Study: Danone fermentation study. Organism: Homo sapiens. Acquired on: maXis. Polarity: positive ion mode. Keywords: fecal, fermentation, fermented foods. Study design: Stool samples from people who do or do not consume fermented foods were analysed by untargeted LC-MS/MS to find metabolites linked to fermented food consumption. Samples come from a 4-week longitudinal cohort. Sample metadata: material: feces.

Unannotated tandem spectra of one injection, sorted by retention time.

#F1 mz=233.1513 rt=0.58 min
233.1515	999
132.1021	905
86.0957	765
211.0265	765
187.1423	655
207.0161	577
199.0955	500
218.0626	500
170.1165	437
196.1357	422

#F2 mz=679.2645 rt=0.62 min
365.1345	999
337.1042	490
366.1406	195
338.1077	130
339.1118	90
367.1454	70
378.7389	62
468.5161	56
442.2142	45
335.9559	44

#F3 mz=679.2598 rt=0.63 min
365.1336	999
337.1084	507
366.1393	234
338.1053	147
337.0633	74
377.0720	63
324.8513	54
279.9594	52
314.0923	52
380.4069	51

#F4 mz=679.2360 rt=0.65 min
365.1345	999
337.1048	527
366.1397	319
338.1137	144
592.9643	40
367.1489	33
336.7408	31
267.9439	30
337.3694	30
339.0804	29

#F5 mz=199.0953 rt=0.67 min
199.0954	999
111.0813	117
154.0914	110
143.1114	98
188.0491	93
145.1029	88
108.0166	81
128.9442	81
163.0754	81
181.0855	81

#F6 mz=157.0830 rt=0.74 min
157.0837	999
97.0635	159
146.0351	104
125.0035	92
142.0184	92
133.0311	87
84.0496	64
85.0646	64
82.0666	57
119.0374	50

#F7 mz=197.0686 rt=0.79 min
197.0689	999
121.0278	193
75.9569	84
77.0396	84
140.0499	79
156.0366	74
178.1124	71
151.1227	69
105.0356	58
158.0535	58

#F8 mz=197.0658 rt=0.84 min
197.0686	999
121.0305	366
140.0477	135
179.1211	85
153.0579	69
163.0395	69
93.0744	57
121.0663	53
110.9109	50
150.0866	50

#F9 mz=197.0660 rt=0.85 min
197.0671	999
121.0286	561
140.0452	177
122.0342	68
169.0716	47
139.9370	33
182.0603	33
109.0664	29
133.0625	29
151.0420	29

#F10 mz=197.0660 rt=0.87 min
197.0677	999
121.0274	831
140.0450	377
179.1179	90
151.1247	89
186.0557	85
141.0500	81
181.0796	61
180.0630	54
182.0478	54

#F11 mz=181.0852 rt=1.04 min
181.0824	999
141.9595	144
78.0294	73
112.9667	70
149.9551	70
163.9376	62
163.0463	60
134.9462	57
159.9702	57
153.1335	51

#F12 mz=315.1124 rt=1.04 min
149.0596	999
150.0634	200
105.0344	112
151.0635	23

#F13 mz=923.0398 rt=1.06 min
789.9899	999
677.9761	720
565.9630	399
321.9290	256
247.9327	212
453.9462	178
678.9792	165
790.9874	165
245.9391	147
250.9133	144

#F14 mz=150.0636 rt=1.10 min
150.0640	999
105.0336	822
148.0345	147
133.0377	110
108.0311	103
122.0165	103
127.0335	93
88.9531	90
106.0360	90
126.0334	90

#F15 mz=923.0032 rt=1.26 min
923.0118	999
789.9900	486
677.9769	272
247.9340	114
321.9310	97
453.9453	90
565.9612	88
245.9362	77
319.9353	76
250.9122	68

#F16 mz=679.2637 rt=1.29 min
365.1366	999
337.1040	854
366.1422	207
338.1063	166
337.1525	58
367.1278	55
399.9254	48
366.0188	41
260.8749	39
381.9466	39

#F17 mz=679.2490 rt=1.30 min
365.1354	999
337.1074	297
366.1375	290
338.1110	111
365.0702	56
367.1407	49
366.4122	37
434.0175	37
337.1499	35
554.9847	35

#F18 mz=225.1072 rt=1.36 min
225.1105	999
105.0350	211
215.1300	110
139.0747	107
209.1562	104
213.1117	93
121.0650	80
182.9570	77
207.1478	77
95.0875	75

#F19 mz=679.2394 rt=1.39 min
365.1343	999
337.1054	439
366.1398	205
338.1066	116
366.1055	42
337.0267	31
123.0481	31
193.0970	27
291.0845	26
163.0364	24

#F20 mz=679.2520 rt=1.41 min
365.1370	999
337.1048	662
366.1375	148
338.1108	133
367.1378	62
291.0917	53
529.0508	29
365.8859	25
219.0129	21
488.7780	21

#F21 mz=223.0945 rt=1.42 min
223.0928	999
165.9950	71
207.1042	69
105.0310	61
129.1187	61
159.9660	54
210.9604	54
90.0643	50
79.0009	46
200.9734	44

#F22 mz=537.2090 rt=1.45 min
337.1056	999
338.1101	183
225.1156	106
336.9118	53
452.9615	48
316.8350	41
405.9532	41
337.1634	39
514.4429	39
272.0805	37

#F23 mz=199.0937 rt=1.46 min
199.0959	999
181.0809	159
184.9702	112
197.0131	103
121.0640	94
157.1015	94
183.0896	94
125.0255	91
177.0382	91
173.0322	85

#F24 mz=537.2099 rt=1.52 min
337.1064	999
338.1073	250
225.1092	125
223.0966	50
339.1058	42
337.0260	42
139.0374	35
327.1016	30
303.1016	28
283.1519	27

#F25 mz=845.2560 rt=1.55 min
291.0877	999
423.1271	294
808.0006	259
292.0926	178
424.1386	123
165.0541	105
207.0660	102
123.0431	68
404.1175	63
456.9738	54

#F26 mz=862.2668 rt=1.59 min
445.1131	999
291.0880	723
423.1311	257
139.0389	221
654.1724	108
123.0423	105
479.0753	105
292.0956	103
292.0560	80
425.1290	70

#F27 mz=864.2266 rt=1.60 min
445.1121	999
291.0836	813
139.0412	381
423.1349	305
653.1619	119
292.0869	114
424.1318	107
653.6673	96
123.0424	88
165.0581	82

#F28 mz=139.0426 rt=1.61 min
97.9921	999
97.0334	467
111.0421	446
125.9616	404
80.9443	361
126.9624	340

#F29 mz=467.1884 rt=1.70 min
467.1918	999
322.0766	122
179.0643	108
425.1414	108
225.0775	105
307.0975	105
252.0879	102
379.1556	102
149.0564	99
385.1567	95

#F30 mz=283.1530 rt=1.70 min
283.1498	999
212.9880	160
116.9852	142
265.1448	124
238.0453	100
151.0966	95
162.0589	95
191.0689	95
263.2372	95
213.1107	92

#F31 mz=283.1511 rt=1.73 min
283.1505	999
91.0493	143
270.0834	131
281.1176	87
95.0501	85
236.0533	80
281.0800	75
250.9507	73
160.0294	68
119.0866	65

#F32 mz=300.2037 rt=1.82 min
283.1750	999
89.0611	330
133.0871	175
284.1804	149
177.1154	142
137.0578	129
239.1474	71
283.0250	63
123.0860	47
285.0624	47

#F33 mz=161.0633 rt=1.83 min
161.0661	999
105.0343	123
131.9749	100
142.0573	86
148.0558	83
147.0463	77
147.0916	72
84.9599	69
105.0694	60
143.0965	57

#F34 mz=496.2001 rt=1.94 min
185.0814	999
153.0538	244
347.1322	123
170.0560	114
154.0621	89
85.0309	72
133.0519	67
186.0869	65
283.1499	61
263.0953	54

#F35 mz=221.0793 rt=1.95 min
221.0802	999
211.0566	120
184.0101	86
105.0418	84
177.9715	72
217.1053	65
105.0279	62
214.9176	57
162.0927	55
177.0885	53

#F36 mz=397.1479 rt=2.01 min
209.0791	999
397.1463	824
167.0684	293
210.0801	226
235.0949	92
159.1477	66
215.0708	58
262.1069	54
215.0242	51
227.0563	49

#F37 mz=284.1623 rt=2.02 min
284.1602	999
114.0667	990
115.0683	99
152.1086	68
261.0684	68
268.1852	68
231.8790	66
230.0800	61
265.0616	59
149.0571	57

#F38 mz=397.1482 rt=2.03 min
397.1504	999
209.0786	361
167.0721	153
337.0992	74
234.0853	68
395.1241	39
121.0565	37
395.2111	37
185.0372	35
196.0534	35

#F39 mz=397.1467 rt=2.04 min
397.1447	999
234.0901	136
167.0696	134
138.0588	54
305.1751	54
180.0320	46
140.1028	43
189.0519	43
150.1095	42
167.0388	41

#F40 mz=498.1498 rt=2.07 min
185.0806	999
498.1496	206
281.1011	182
227.0925	134
209.0815	125
317.1225	101
153.0552	85
194.0623	85
251.1261	83
347.1406	79

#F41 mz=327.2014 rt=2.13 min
133.0859	999
327.2059	812
89.0589	581
177.1120	387
134.0898	104
325.1705	87
256.9500	75
307.1485	75
90.0647	67
282.1801	58

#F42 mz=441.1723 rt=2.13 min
441.1748	999
204.0790	129
380.1015	109
417.8396	96
424.2121	86
163.0837	81
207.0292	81
175.0588	77
377.2216	73
151.0770	71

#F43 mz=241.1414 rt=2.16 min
241.1392	999
133.0870	100
167.0873	100
194.0563	95
222.8653	95
83.0849	92
138.0446	90
180.0745	90
238.0318	90
160.9983	87

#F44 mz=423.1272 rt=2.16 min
291.0883	999
123.0434	399
139.0378	293
251.1230	218
207.0661	211
147.0455	191
212.1109	115
161.0554	109
222.1130	109
249.1196	105

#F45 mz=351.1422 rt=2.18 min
349.1842	999
239.1015	143
238.0353	140
283.1078	127
212.0916	125
250.0808	125
267.0495	99
85.0298	93
211.1149	88
312.0613	88

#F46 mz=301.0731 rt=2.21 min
301.0706	999
299.1439	179
247.1349	105
285.1485	105
144.1039	101
259.0743	84
83.0473	80
179.1528	70
99.0431	68
201.1285	68

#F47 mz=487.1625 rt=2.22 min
301.0740	999
209.0787	502
302.0742	234
247.1353	46
210.0807	38
430.1461	32
299.1504	31
205.0046	27
303.0663	26
241.1380	22

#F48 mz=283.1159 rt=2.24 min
283.1162	999
265.1426	105
281.1365	90
281.0827	53
177.1401	48
237.1607	34
207.0453	32
149.1347	31
247.1485	31
124.0859	28

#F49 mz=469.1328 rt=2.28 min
469.1315	999
283.1489	207
317.0776	165
137.0609	136
243.0881	134
139.0153	98
466.2155	94
413.0884	89
467.2812	89
261.1031	87

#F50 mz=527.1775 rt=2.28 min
527.1725	999
337.1065	599
283.1508	308
215.0677	210
293.1162	176
391.0750	142
267.1643	129
271.0884	129
269.1384	122
282.7751	122

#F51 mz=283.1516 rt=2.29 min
283.1524	999
265.1451	184
266.1501	43
240.0455	34
167.0731	31
137.0964	30
214.0177	27
95.0484	26
208.0468	24
87.0427	23

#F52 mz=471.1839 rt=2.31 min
471.1820	999
234.0860	125
469.1848	52
283.1469	47
201.0436	37
468.6812	37
441.1696	35
259.0809	35
244.0809	29
468.1689	29

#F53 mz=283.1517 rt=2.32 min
283.1523	999
265.1379	111
266.1462	41
281.1321	40
265.2574	27
177.0944	25
252.1491	21
191.0560	20
267.1304	18
209.1915	17

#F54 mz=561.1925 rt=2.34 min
561.1902	999
283.1541	155
337.1111	116
399.1426	116
251.1281	97
301.1496	72
327.0619	71
242.1593	59
253.1335	59
368.1079	59

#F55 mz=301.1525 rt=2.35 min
301.1556	999
299.1411	210
149.0635	163
299.0955	152
216.1180	103
235.1287	103
283.1548	103
208.1137	95
241.0879	89
84.0770	87

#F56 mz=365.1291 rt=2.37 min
167.0364	999
207.0670	973
319.1162	470
320.1251	307
287.0898	281
163.0767	242
113.0569	229
180.0710	216
184.0652	216
198.9307	216

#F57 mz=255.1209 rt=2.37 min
255.1205	999
221.1219	130
109.0617	124
155.0531	124
230.9957	117
236.0558	114
99.0466	107
137.0382	107
223.0479	104
211.0979	100

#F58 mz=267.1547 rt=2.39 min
267.1575	999
249.1135	161
210.1207	159
197.0156	130
119.0846	112
265.1249	106
251.1273	94
233.1190	90
180.0068	79
189.0901	77

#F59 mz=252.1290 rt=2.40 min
217.1399	999
235.0962	899
193.0577	799
143.0018	759
159.0692	740
250.0371	740
176.9878	679
190.0928	679
201.0222	679
166.1039	659

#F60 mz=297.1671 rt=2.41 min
297.1678	999
163.0765	96
99.0440	81
219.1000	81
109.0806	77
143.0985	71
119.0891	65
170.0867	65
295.1192	55
121.0659	52
